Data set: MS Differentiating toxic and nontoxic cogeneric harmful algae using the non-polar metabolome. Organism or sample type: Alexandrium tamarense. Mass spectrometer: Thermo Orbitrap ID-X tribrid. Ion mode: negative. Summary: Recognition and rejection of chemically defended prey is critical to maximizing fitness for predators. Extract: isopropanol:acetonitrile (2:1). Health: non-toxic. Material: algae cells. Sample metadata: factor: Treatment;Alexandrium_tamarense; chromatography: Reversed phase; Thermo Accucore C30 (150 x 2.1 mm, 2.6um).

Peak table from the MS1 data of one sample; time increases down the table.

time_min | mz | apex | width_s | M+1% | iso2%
2.21 | 483.300 | 1.4e5 | 3 | - | -
2.21 | 720.454 | 1.3e5 | 4 | - | -
2.21 | 1071.531 | 1.3e5 | 10 | 67 | -
2.21 | 786.500 | 1.0e5 | 3 | - | -
2.21 | 699.411 | 1.0e5 | 13 | - | -
2.21 | 317.006 | 8.9e4 | 14 | - | -
2.22 | 855.478 | 4.5e5 | 3 | 39 | -
2.22 | 879.478 | 3.8e5 | 2 | - | -
2.22 | 864.548 | 3.2e5 | 19 | - | -
2.22 | 563.343 | 1.9e5 | 3 | - | -
2.22 | 828.548 | 1.5e5 | 8 | 47 | -
2.22 | 927.535 | 1.5e5 | 10 | - | -
2.22 | 429.265 | 1.3e5 | 3 | - | -
2.22 | 904.543 | 1.2e5 | 10 | - | -
2.22 | 878.564 | 1.1e5 | 5 | - | -
2.22 | 469.030 | 1.1e5 | 23 | - | -
2.22 | 332.998 | 1.0e5 | 8 | - | -
2.22 | 946.508 | 9.6e4 | 4 | - | -
2.22 | 958.590 | 9.2e4 | 10 | - | -
2.23 | 727.226 | 2.8e5 | 5 | 58 | -
2.23 | 365.236 | 2.7e5 | 3 | - | -
2.23 | 784.486 | 2.3e5 | 4 | 47 | -
2.23 | 747.289 | 2.2e5 | 3 | - | -
2.23 | 383.259 | 2.1e5 | 3 | - | -
2.23 | 748.431 | 1.7e5 | 6 | 33 | -
2.23 | 552.332 | 1.5e5 | 3 | - | -
2.23 | 710.449 | 1.4e5 | 5 | - | -
2.23 | 594.349 | 1.3e5 | 3 | - | -
2.23 | 520.387 | 1.3e5 | 2 | - | -
2.23 | 1710.108 | 1.2e5 | 2 | - | -
2.23 | 907.462 | 1.1e5 | 12 | - | -
2.24 | 493.358 | 4.4e5 | 3 | 31 | -
2.24 | 924.570 | 2.4e5 | 18 | - | -
2.24 | 1756.114 | 1.9e5 | 2 | 73 | 50
2.24 | 1023.473 | 1.6e5 | 6 | - | -
2.24 | 377.142 | 1.6e5 | 2 | - | -
2.24 | 404.302 | 1.3e5 | 3 | - | -
2.24 | 1044.935 | 1.1e5 | 3 | - | -
2.24 | 780.491 | 1.1e5 | 5 | - | -
2.24 | 813.444 | 9.1e4 | 6 | - | -
